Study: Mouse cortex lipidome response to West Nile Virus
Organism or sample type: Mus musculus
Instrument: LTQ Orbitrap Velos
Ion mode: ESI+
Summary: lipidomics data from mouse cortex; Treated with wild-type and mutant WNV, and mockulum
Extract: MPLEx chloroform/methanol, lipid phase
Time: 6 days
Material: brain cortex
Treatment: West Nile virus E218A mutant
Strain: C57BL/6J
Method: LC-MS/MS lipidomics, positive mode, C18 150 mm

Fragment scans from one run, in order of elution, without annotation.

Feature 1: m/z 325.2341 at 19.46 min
[307.159,100] [269.128,37] [280.216,33] [267.217,26] [308.196,19] [289.337,19] [227.272,11] [224.901,10] [238.998,10] [261.176,9] [279.140,9] [275.277,8] [283.334,8] [268.112,8] [237.183,7] [197.079,6] [243.185,6] [135.147,4] [95.086,4] [123.114,4] [292.010,4] [297.913,4] [211.036,3] [114.113,3] [235.297,3] [281.163,3] [174.146,3] [265.256,2] [258.247,2] [217.177,2] [161.105,2] [255.236,2]

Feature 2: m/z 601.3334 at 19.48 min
[583.585,100] [584.479,46] [503.455,37] [477.373,34] [543.273,31] [556.334,27] [521.476,21] [290.293,20] [571.116,19] [349.070,18] [243.111,15] [541.488,14] [465.289,14] [238.003,13] [347.280,13] [461.454,13] [255.018,11] [545.092,11] [317.053,10] [569.225,10] [345.392,8] [313.364,8] [334.959,7] [475.371,7] [478.391,7] [307.188,6] [542.210,6] [281.026,5] [452.138,5] [582.607,5] [377.177,5] [314.346,5] [396.898,4] [135.124,3] [567.579,2]

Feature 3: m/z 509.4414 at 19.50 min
[453.114,100] [422.277,44] [491.389,12] [421.230,7] [411.336,5] [223.074,5] [321.014,3] [368.372,2] [492.347,2] [454.117,2] [228.231,2] [389.431,2] [489.285,2] [473.398,2] [463.285,1] [159.107,1] [464.264,1] [466.262,1] [477.343,1] [479.450,1] [467.086,1]

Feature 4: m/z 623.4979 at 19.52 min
[443.253,100] [283.019,100] [184.073,74] [341.305,55] [265.008,38] [461.264,24] [623.504,19] [605.305,14] [203.053,14] [185.077,13] [381.297,9] [176.992,7] [357.058,6] [273.181,2] [292.219,2] [445.387,2] [414.389,1] [195.002,1] [160.051,1] [106.851,1] [217.154,1] [240.937,1]

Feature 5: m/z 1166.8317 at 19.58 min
[1149.872,100] [465.288,21] [1149.030,19] [1136.721,13] [435.355,12] [1104.787,12] [1119.467,12] [599.544,11] [349.250,10] [1106.608,10] [261.096,9] [291.155,9] [1160.125,9] [1120.622,9] [987.355,9] [319.210,8] [858.370,8] [449.396,8] [1081.887,7] [831.505,7] [1151.054,7] [725.448,6] [990.659,6] [337.313,6] [1084.815,6] [1109.487,6] [916.443,5] [1115.543,5] [658.289,5] [511.290,5] [900.421,5] [377.168,5] [666.101,4] [929.956,4] [523.399,4] [483.488,4]

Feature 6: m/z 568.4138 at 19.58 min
[568.416,100] [382.253,2] [381.259,1] [232.227,1] [113.060,1] [184.073,1] [380.255,1]

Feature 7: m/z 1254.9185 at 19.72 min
[1237.977,100] [929.621,24] [639.447,20] [697.593,20] [291.220,18] [1236.787,17] [465.144,17] [1169.234,16] [407.350,13] [1225.660,12] [1219.790,10] [831.802,9] [1064.824,9] [755.496,9] [581.535,8] [1233.035,8] [1089.846,7] [1165.314,7] [654.064,7] [813.646,7] [871.793,7] [1162.170,6] [903.544,6] [711.534,6] [815.561,6] [408.100,6] [1017.320,6] [1206.776,6] [1045.768,6] [276.303,5] [987.771,5] [865.654,5] [1143.650,5] [523.429,5] [675.460,4] [349.294,4]

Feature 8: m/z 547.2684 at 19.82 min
[491.159,100] [529.495,43] [530.365,27] [528.674,10] [532.166,9] [490.272,9] [339.243,9] [487.302,9] [429.313,9] [220.838,8] [520.108,8] [502.501,8] [402.791,6] [313.117,6] [503.325,5] [508.059,5] [307.097,5] [297.120,4] [537.908,4] [356.306,4] [193.169,4] [434.719,4] [489.276,4] [167.900,3] [291.296,3] [486.215,3] [483.424,3] [189.122,3] [424.405,3] [435.369,3] [407.181,3] [526.365,3] [353.219,3] [161.084,3] [381.456,3] [164.010,2]

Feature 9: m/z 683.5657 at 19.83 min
[625.518,100] [294.219,82] [172.103,23] [210.097,22] [316.314,21] [296.198,20] [280.264,20] [624.452,19] [607.519,16] [354.306,14] [277.219,14] [276.235,11] [195.043,11] [386.377,10] [193.125,9] [292.261,9] [665.501,8] [369.325,7] [170.077,6] [155.107,6] [286.198,5] [498.450,4] [346.262,4] [623.287,4] [293.231,4] [278.204,4] [242.107,4] [212.148,3] [312.200,3] [211.069,3] [175.105,3] [666.412,3] [640.526,3] [228.181,3] [310.273,2] [279.300,2]

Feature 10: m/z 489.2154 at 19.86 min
[433.110,100] [377.052,58] [433.758,3] [471.357,2] [431.954,1]

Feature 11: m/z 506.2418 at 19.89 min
[365.304,100] [461.083,23] [479.094,16] [488.473,9] [184.073,8] [104.107,7] [203.942,6] [309.943,5] [261.045,5] [413.184,5] [447.427,5] [290.023,5] [141.072,5] [137.913,5]

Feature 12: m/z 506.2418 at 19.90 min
[488.434,100] [490.287,41] [450.287,27] [447.486,25] [478.375,25] [462.491,25] [316.347,25] [332.325,24] [407.176,22] [373.219,20] [267.119,19] [473.378,15] [342.945,13] [367.139,12] [222.043,11] [284.090,10] [457.218,10] [461.457,6] [497.070,5]

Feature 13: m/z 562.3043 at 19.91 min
[433.163,100] [544.364,53] [506.191,37] [421.351,26] [543.517,24] [464.207,21] [477.290,18] [546.873,18] [504.353,15] [313.230,15] [499.269,14] [545.300,12] [341.924,11] [390.257,11] [365.338,9] [481.469,9] [364.247,8] [508.188,8] [502.291,8] [312.260,8] [366.320,8] [420.285,8] [388.049,8] [517.448,7] [334.182,7] [197.961,7] [347.427,7] [489.238,7] [227.271,6] [391.226,6] [474.399,5] [409.352,5] [535.336,5] [218.172,5] [377.056,5] [509.551,5]

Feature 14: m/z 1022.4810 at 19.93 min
[935.391,100] [902.485,44] [936.529,30] [937.460,28] [963.485,24] [1004.114,20] [608.234,16] [962.659,16] [966.167,15] [938.258,13] [837.659,11] [663.701,10] [1013.087,10] [322.354,9] [873.715,9] [882.539,9] [638.097,9] [892.540,9] [917.304,9] [978.423,9] [903.588,8] [993.912,8] [933.390,8] [964.834,8] [776.586,8] [277.180,8] [466.464,8] [722.720,8] [308.866,8] [985.794,8] [571.298,8] [846.576,7] [1019.781,7] [650.176,7] [625.297,6] [671.387,6]

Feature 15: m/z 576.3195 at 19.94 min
[119.085,100] [263.127,16] [133.065,14] [115.075,4] [433.152,4] [135.080,3] [397.202,3] [560.365,2] [377.089,2] [99.977,2] [200.071,2] [153.068,2] [117.090,2] [221.170,2] [230.848,2] [191.219,2]

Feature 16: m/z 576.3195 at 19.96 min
[531.213,100] [559.431,16] [558.555,15] [433.176,9] [499.448,6] [411.229,6] [557.655,6] [397.239,6] [307.154,5] [513.500,5] [533.399,4] [520.374,4] [435.402,3] [364.338,3] [235.215,3] [518.383,3] [544.507,3] [491.236,3] [541.398,2] [540.410,2] [448.832,2] [296.145,2] [514.449,2] [476.338,2] [385.200,2] [119.142,2] [386.238,2] [390.312,2] [549.427,1] [277.283,1] [478.374,1] [315.771,1] [441.367,1] [534.540,1] [532.193,1] [567.987,1]

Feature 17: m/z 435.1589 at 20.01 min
[379.069,100] [322.932,58] [378.077,28] [171.203,25] [337.119,20] [418.337,19] [320.862,17] [281.054,15] [322.093,11] [324.817,11] [154.139,9] [280.083,7] [279.063,6] [245.039,6] [246.959,6] [210.864,6] [335.205,6] [417.390,5] [217.144,5] [223.074,4] [246.059,3] [224.009,3] [215.109,3] [273.217,3] [216.221,3] [377.203,2] [225.051,2] [271.159,2] [208.885,2] [227.034,2] [229.064,1] [399.230,1] [400.342,1]

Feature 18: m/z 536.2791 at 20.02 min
[435.159,100] [434.157,45] [299.061,34] [281.051,29] [184.073,28] [379.096,26] [415.036,22] [378.094,21] [149.045,18] [377.091,6] [433.152,6] [359.027,5] [344.975,5] [341.018,4] [167.056,3] [221.084,3] [223.064,3] [491.221,2] [503.110,2] [337.183,2] [239.094,2] [323.034,2] [322.031,1] [206.978,1] [173.080,1] [321.029,1] [147.065,1] [225.043,1]

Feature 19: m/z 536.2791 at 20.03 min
[435.121,100] [434.235,55] [519.271,48] [518.576,32] [503.123,20] [281.074,17] [495.198,16] [480.191,9] [184.093,9] [433.252,7] [491.433,7] [479.328,6] [374.247,6] [451.426,4] [490.278,3] [473.215,3] [476.289,3] [342.157,3] [475.581,2] [435.978,2] [379.119,2] [501.415,2] [474.492,2] [471.703,2] [330.024,2] [157.105,2] [448.374,2] [467.460,2] [363.359,1] [373.394,1] [339.326,1] [394.857,1] [212.092,1] [163.986,1] [277.270,1] [361.203,1]

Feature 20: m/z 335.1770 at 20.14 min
[279.061,100] [243.185,34] [223.001,32] [271.177,29] [276.974,19] [215.239,12] [231.179,9] [204.933,6] [317.305,6] [213.136,5] [269.056,4] [149.021,4] [283.117,4] [237.194,3] [272.016,3] [147.119,3] [159.014,3] [161.080,3] [175.125,3] [192.910,3] [167.075,3] [281.199,3] [173.175,2] [279.693,2] [195.099,2] [197.112,1] [217.145,1]

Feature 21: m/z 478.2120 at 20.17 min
[433.153,100] [184.073,50] [391.168,24] [377.090,20] [155.011,17] [318.238,16] [212.032,16] [127.111,15] [193.026,14] [137.000,13] [105.130,11] [162.032,11]

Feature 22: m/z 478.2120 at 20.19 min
[433.145,100] [460.440,45] [459.462,34] [341.297,33] [461.553,17] [470.203,17] [419.248,13] [418.373,9] [212.074,9] [288.246,8] [466.042,7] [446.416,7] [407.386,6] [422.272,6] [393.211,5] [192.959,5] [251.086,5] [409.372,5] [294.328,5] [290.090,5] [302.236,4] [123.075,4] [390.160,4] [414.338,4] [377.331,4] [442.211,4] [267.259,4] [165.096,4] [133.054,4] [175.087,4] [167.043,4] [122.004,4] [278.319,4] [397.431,4] [305.120,4] [247.229,4]

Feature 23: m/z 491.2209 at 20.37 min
[473.426,100] [435.127,73] [379.175,59] [341.071,38] [434.156,26] [378.202,24] [420.350,23] [207.056,20] [305.086,18] [169.087,17] [429.350,16] [177.090,16] [446.508,15] [269.273,15] [430.263,15] [244.931,14] [403.343,13] [407.363,12] [344.265,10] [405.843,10] [213.877,10] [122.967,9] [183.870,9] [195.063,9] [427.058,8] [393.265,8] [326.371,8] [186.952,8] [362.301,7] [335.380,7] [391.347,7] [474.384,7] [290.292,6] [464.518,6] [455.153,6] [365.235,5]

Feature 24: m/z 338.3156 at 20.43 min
[170.192,100] [227.081,32] [266.191,28] [296.130,25] [303.215,23] [213.139,18] [136.961,15] [215.979,14] [264.092,12] [268.109,7] [278.102,5] [212.027,5] [302.104,5]

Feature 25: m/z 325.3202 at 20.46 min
[280.230,100] [253.236,18] [307.379,15] [308.294,11] [263.129,9] [151.167,7]

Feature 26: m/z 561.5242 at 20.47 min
[281.157,100] [282.278,62] [280.171,58] [264.240,15] [365.299,14] [543.584,10] [265.260,10] [246.221,10] [263.120,8] [364.354,8] [245.195,7] [247.249,3] [421.340,3] [299.776,3] [487.465,3] [320.223,2] [502.333,2] [544.487,2] [501.410,2] [170.218,2] [515.533,2] [428.373,2] [474.544,1] [503.442,1] [163.029,1] [496.888,1] [465.281,1] [195.093,1]

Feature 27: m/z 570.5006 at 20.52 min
[340.303,100] [339.300,93] [291.248,69] [170.154,46] [430.876,19] [300.253,16] [171.157,15] [570.503,9] [401.356,3] [291.749,2] [214.179,2] [400.353,1] [431.378,1] [483.243,1]

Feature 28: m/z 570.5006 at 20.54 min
[430.945,100] [339.293,69] [340.259,32] [170.089,2] [552.513,2] [551.505,2] [431.862,2] [340.907,1] [400.349,1] [291.327,1]

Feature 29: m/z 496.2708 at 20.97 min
[486.877,100] [440.201,71] [340.132,61] [424.375,31]

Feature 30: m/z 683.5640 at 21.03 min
[625.472,100] [665.371,47] [596.396,32] [294.184,30] [342.362,28] [585.513,27] [647.416,22] [598.252,22] [280.256,21] [563.673,19] [607.310,16] [666.606,16] [403.262,13] [595.406,12] [653.336,12] [551.460,12] [549.422,11] [640.378,11] [638.404,11] [354.226,11] [370.328,10] [597.456,10] [629.428,9] [175.149,9] [498.475,8] [419.355,8] [341.247,8] [210.011,8] [624.265,8] [656.277,7] [589.368,7] [298.255,7] [535.493,7] [479.411,6] [542.396,6] [526.420,6]

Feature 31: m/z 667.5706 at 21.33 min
[649.454,100] [609.551,82] [591.432,60] [608.657,59] [607.443,43] [447.351,33] [482.442,28] [421.215,28] [621.326,25] [624.500,24] [451.284,22] [388.276,22] [559.111,20] [504.147,19] [631.492,18] [509.487,18] [526.485,17] [464.419,17] [493.430,16] [275.059,16] [495.452,15] [415.258,14] [527.389,14] [553.876,13] [565.329,13] [426.989,13] [345.362,11] [453.331,11] [455.438,10] [382.224,10] [413.145,10] [256.298,10] [273.136,10] [533.249,9] [561.354,9] [511.546,9]

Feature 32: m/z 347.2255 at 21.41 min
[330.178,100] [264.090,48] [206.001,30] [170.040,14] [142.182,5] [329.298,4] [208.194,4] [331.263,3] [144.123,1] [264.906,1]

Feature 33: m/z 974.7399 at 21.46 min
[280.152,100] [220.131,79] [250.141,72] [194.115,61] [350.229,46] [206.115,23] [320.254,23] [233.138,21] [352.246,16] [318.243,14] [283.261,9] [294.967,7] [133.086,6] [280.265,6] [650.306,6] [349.958,6] [254.727,6] [171.838,5] [720.040,5] [714.521,5] [687.196,5] [624.287,5] [598.178,5] [223.847,5] [141.136,5] [483.799,5] [913.996,5] [99.934,5] [153.858,5] [205.148,5]

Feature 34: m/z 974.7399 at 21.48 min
[677.470,100] [506.366,80] [350.194,57] [577.301,51] [956.576,48] [250.126,47] [645.542,44] [647.571,33] [352.207,32] [280.063,32] [575.421,29] [887.610,27] [545.401,25] [957.665,24] [491.437,22] [836.731,18] [474.428,16] [916.510,16] [351.141,15] [713.753,14] [220.022,14] [579.322,13] [807.582,12] [283.243,12] [648.749,12] [961.429,12] [939.078,12] [320.175,11] [393.378,11] [493.361,11] [874.053,11] [337.270,11] [914.712,11] [695.264,10] [510.485,10] [348.317,10]

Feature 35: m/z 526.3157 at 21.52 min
[508.300,100] [385.209,21] [341.321,19] [509.368,17] [183.983,13] [465.250,12] [421.329,9] [186.121,5] [327.150,4] [428.246,3] [483.197,3] [185.025,3] [425.387,3] [406.295,3] [451.386,3] [481.320,2] [439.294,2] [340.313,2] [364.795,2] [167.912,2] [467.365,2] [454.415,2] [386.709,2] [349.142,2] [448.494,1] [263.173,1] [226.095,1] [463.367,1] [452.501,1] [435.390,1] [468.797,1] [416.337,1] [390.233,1] [227.177,1] [382.338,1] [350.281,1]

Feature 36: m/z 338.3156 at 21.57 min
[321.235,100] [303.246,37] [320.313,37] [282.137,13] [292.291,12] [231.170,11] [267.232,10] [285.275,10] [275.299,8] [176.126,8] [240.235,7] [151.134,5] [193.163,5] [97.131,5] [263.126,4] [306.301,4] [156.138,4] [264.261,4] [212.061,3] [242.761,3] [162.921,3] [198.235,3] [261.127,2] [183.947,2] [322.240,2] [153.043,2] [286.758,2] [254.300,1]

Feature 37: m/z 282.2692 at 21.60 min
[265.177,100] [247.198,41] [264.215,18] [246.147,8] [245.220,4] [166.119,2] [184.168,2] [167.177,2] [157.182,2] [186.060,2] [137.083,1] [180.119,1] [223.192,1] [199.225,1] [181.168,1] [212.195,1] [151.091,1] [171.123,1] [185.157,1] [142.065,1] [170.156,1] [165.129,1] [169.075,1] [191.094,1] [163.110,1] [172.126,1]

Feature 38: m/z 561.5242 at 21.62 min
[543.401,100] [281.291,91] [544.581,63] [282.289,39] [280.182,30] [264.218,26] [525.353,24] [311.132,24] [420.293,23] [487.222,21] [246.917,21] [341.226,20] [417.272,19] [427.273,17] [505.284,16] [501.466,16] [476.258,16] [355.149,15] [529.337,15] [435.376,14] [369.252,14] [462.446,14] [356.192,13] [445.242,12] [276.952,12] [552.419,12] [518.367,12] [431.431,11] [503.393,11] [371.262,11] [498.114,11] [502.560,10] [549.668,10] [211.237,10] [480.414,10] [378.273,10]

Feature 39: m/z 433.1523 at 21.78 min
[320.919,100] [377.059,61] [322.897,58] [279.098,18] [318.874,10] [210.912,9] [245.019,9] [208.955,7] [335.201,7] [415.429,6] [215.134,5] [223.085,5] [416.378,5] [321.802,3] [313.232,3] [378.053,2] [205.066,2] [351.311,2] [397.212,1] [375.367,1] [159.127,1] [284.938,1] [323.865,1] [147.179,1] [212.972,1] [187.167,1] [414.346,1] [271.242,1] [247.120,1] [372.362,1] [239.136,1]

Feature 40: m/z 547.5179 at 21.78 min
[146.982,100] [342.308,62] [341.304,29] [461.264,16] [488.276,12] [207.998,11] [530.503,11] [147.985,7] [176.165,5] [286.283,5] [224.127,5] [119.020,5] [101.136,5] [190.008,4] [129.898,4] [248.985,4] [348.012,4] [274.833,4] [312.813,4] [465.275,3] [547.515,3] [172.892,3] [440.044,3] [176.847,3] [243.100,3] [120.125,3] [273.974,3]
